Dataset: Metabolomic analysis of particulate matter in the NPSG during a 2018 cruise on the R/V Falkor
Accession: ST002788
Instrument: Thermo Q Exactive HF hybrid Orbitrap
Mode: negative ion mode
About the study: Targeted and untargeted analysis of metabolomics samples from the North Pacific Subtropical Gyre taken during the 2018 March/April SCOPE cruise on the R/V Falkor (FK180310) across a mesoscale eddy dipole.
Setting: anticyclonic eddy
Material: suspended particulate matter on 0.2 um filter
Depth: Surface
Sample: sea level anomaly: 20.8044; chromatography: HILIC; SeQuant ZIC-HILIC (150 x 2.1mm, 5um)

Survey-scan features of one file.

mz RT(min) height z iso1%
136.939 13.72 1.0e7 1 14
90.970 13.72 1.6e6 - -
152.917 13.79 2.3e6 - -
90.970 13.79 1.9e6 - -
118.941 13.82 1.5e6 - -
107.035 13.82 1.4e6 - -
60.983 13.82 1.1e6 - -
60.983 13.96 9.7e5 - -
92.959 14.02 7.3e5 - -
60.983 14.06 9.8e5 - -
156.012 14.28 2.1e6 - -
107.035 14.31 1.9e6 - -
145.051 14.31 7.2e5 - -
61.001 14.32 8.5e5 - -
94.979 14.46 1.9e6 - -
132.983 14.46 1.5e6 - -
60.983 14.49 9.1e5 - -
94.979 14.51 1.9e6 - -
106.040 14.52 7.8e6 - -
107.035 14.52 3.2e6 - -
109.040 14.52 2.0e6 - -
132.056 14.52 1.8e6 - -
91.029 14.52 1.1e6 - -
145.051 14.52 1.1e6 - -
121.051 14.52 7.2e5 - -
120.056 14.52 7.0e5 - -
106.040 14.62 6.2e6 - -
107.035 14.62 2.4e6 - -
132.056 14.66 1.6e6 - -
60.983 14.75 1.0e6 - -
61.001 14.77 7.7e5 - -
83.024 14.84 1.6e6 - -
145.051 14.84 7.9e5 - -
68.013 14.84 7.4e5 - -
98.966 14.95 1.2e6 - -
94.979 14.97 1.8e6 - -
132.983 14.98 1.8e6 - -
98.966 15.01 8.9e5 - -
94.979 15.04 1.7e6 - -
107.035 15.06 2.2e6 - -
145.051 15.06 9.1e5 - -
92.024 15.06 7.2e5 - -
107.035 15.15 1.3e6 1 5
60.983 15.19 9.0e5 - -
98.966 15.19 7.9e5 - -
94.979 15.29 1.8e6 - -
132.983 15.32 1.8e6 - -
60.983 15.41 9.8e5 - -
132.983 15.44 1.7e6 - -
145.051 15.47 9.4e5 - -
65.013 15.47 8.9e5 - -
132.983 15.51 1.9e6 - -
98.966 15.57 9.0e5 - -
132.983 15.63 1.8e6 - -
94.979 15.63 1.6e6 - -
94.979 15.76 1.8e6 - -
213.078 15.76 7.9e5 - -
96.969 15.85 2.0e6 - -
132.983 15.85 1.9e6 - -
98.966 15.91 8.0e5 - -
60.983 16.00 1.0e6 - -
116.927 16.00 7.1e5 - -
132.983 16.03 2.0e6 - -
94.979 16.03 1.6e6 - -
94.979 16.17 1.7e6 - -
106.040 16.20 5.6e6 - -
107.035 16.20 2.4e6 - -
132.056 16.20 1.6e6 - -
145.051 16.20 1.0e6 - -
98.966 16.24 7.9e5 - -
60.983 16.27 1.0e6 - -
136.051 16.33 7.2e5 - -
83.024 16.38 2.4e6 - -
68.013 16.38 9.3e5 - -
65.013 16.38 8.2e5 - -
122.035 16.38 7.1e5 - -
134.035 16.38 7.1e5 - -
132.983 16.39 2.0e6 - -
61.001 16.39 1.1e6 - -
98.966 16.39 7.3e5 - -
94.979 16.48 1.5e6 - -
60.983 16.48 1.0e6 - -
145.051 16.56 1.3e6 - -
106.040 16.57 6.4e6 1 5
92.024 16.57 7.4e5 - -
68.013 16.57 7.1e5 - -
132.983 16.64 2.0e6 - -
76.990 16.64 1.3e6 - -
60.983 16.68 8.3e5 - -
98.966 16.68 7.8e5 - -
94.979 16.70 1.7e6 - -
60.983 16.77 1.0e6 - -
106.040 16.79 5.3e6 - -
106.040 16.91 6.9e6 - -
107.035 16.91 2.8e6 1 4
109.040 16.91 2.1e6 - -
131.035 16.91 8.5e5 - -
122.035 16.91 8.1e5 - -
92.024 16.91 8.0e5 - -
61.001 16.97 1.0e6 - -
